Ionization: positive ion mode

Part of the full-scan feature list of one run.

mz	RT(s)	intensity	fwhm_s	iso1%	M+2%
463.136	847	4.3e1	8	-	-
182.961	848	5.9e1	97	-	-
245.877	849	3.3e1	7	-	-
703.536	851	3.5e1	9	-	-
141.960	852	3.6e1	38	-	-
614.484	856	7.1e1	13	31	-
117.962	861	4.1e1	28	-	-
526.428	862	8.7e1	9	29	-
482.401	865	5.1e1	6	-	-
702.530	866	3.6e1	10	-	-
243.882	867	6.8e1	27	-	-
112.015	872	6.7e1	12	-	-
427.374	872	4.6e1	10	-	-
256.261	880	1.3e2	7	-	-
427.374	881	6.3e1	12	40	-
243.880	882	6.1e1	7	-	-
140.991	884	4.4e1	9	-	-
270.278	892	1.4e2	4	-	-
282.278	894	2.4e2	9	-	-
112.015	901	8.3e1	5	-	-
117.960	904	8.6e1	35	-	-
182.960	905	8.5e1	60	-	-
245.878	908	5.2e1	20	-	-
141.959	911	4.4e1	39	-	-
526.431	911	3.3e1	16	-	-
112.015	912	9.9e1	11	-	-
243.883	914	1.1e2	34	-	-
100.507	915	3.4e2	44	-	-
184.986	915	4.8e1	22	-	-
111.017	916	1.8e2	12	-	-
100.011	916	8.5e1	44	-	-
139.987	916	4.7e1	45	-	-
184.983	916	4.6e1	6	-	-
115.964	917	2.1e2	37	9	-
138.978	917	9.7e1	42	-	-
133.974	917	6.1e1	27	-	-
101.506	918	6.7e1	41	-	-
371.098	921	1.3e2	6	35	-
554.173	921	1.1e2	4	-	-
555.175	921	8.1e1	6	-	-
556.170	921	5.7e1	6	-	-
519.134	921	5.6e1	3	-	-
537.147	921	5.1e1	7	-	-
149.933	921	4.9e1	31	-	-
133.976	923	5.6e1	10	-	-
243.881	926	1.1e2	14	-	-
149.933	931	3.4e1	8	-	-
658.502	931	3.2e1	62	-	-
271.269	932	9.6e2	5	26	-
256.262	932	6.8e1	6	-	-
614.475	932	3.7e1	19	-	-
526.424	938	3.8e1	39	-	-
140.994	939	3.5e1	15	-	-
184.988	939	3.4e1	24	-	-
147.933	943	5.6e1	101	-	-
338.338	944	4.4e2	10	27	-
384.344	944	2.7e2	12	29	-
484.403	944	7.4e1	12	36	-
406.326	944	3.7e1	11	-	-
570.447	945	3.5e1	14	-	-
614.483	949	3.8e1	53	-	-
407.923	950	4.0e1	7	-	-
391.284	950	3.2e1	23	-	-
408.926	951	9.3e1	6	-	-
406.930	951	5.4e1	6	-	-
271.274	951	4.8e1	28	-	-
410.919	951	3.6e1	5	-	-
102.088	952	3.6e1	19	-	-
384.340	953	6.3e1	13	-	-
339.335	954	4.6e1	7	-	-
536.156	954	3.3e1	15	-	-
715.191	954	3.2e1	19	-	-
570.454	955	3.7e1	14	-	-
243.885	956	5.8e1	11	-	-
182.963	956	3.3e1	7	-	-
284.291	960	2.5e2	5	28	-
228.195	963	4.2e1	7	-	-
310.306	964	4.4e2	5	23	-
102.089	965	3.6e1	32	-	-
149.932	967	4.9e1	49	-	-
336.322	974	7.7e1	6	-	-
101.070	991	2.6e2	119	-	-
391.283	1005	7.9e1	7	-	-
102.087	1011	3.5e1	22	-	-
610.176	1013	4.8e1	11	-	-
536.159	1022	1.3e2	7	47	-
538.168	1023	4.4e1	9	49	-
338.338	1024	3.6e2	6	-	-
102.090	1056	1.0e2	12	-	-
102.127	1056	6.1e1	7	-	-
226.950	1064	9.0e1	6	-	-
234.964	1067	3.7e1	8	-	-
184.983	1069	7.5e2	4	-	-
482.820	1069	1.3e2	5	-	-
101.009	1070	1.4e2	6	-	-
100.012	1070	1.3e2	8	-	-
103.959	1070	1.1e2	5	-	-
410.782	1070	1.1e2	13	44	-
308.884	1070	9.4e1	3	-	-
153.961	1070	6.8e1	7	-	-
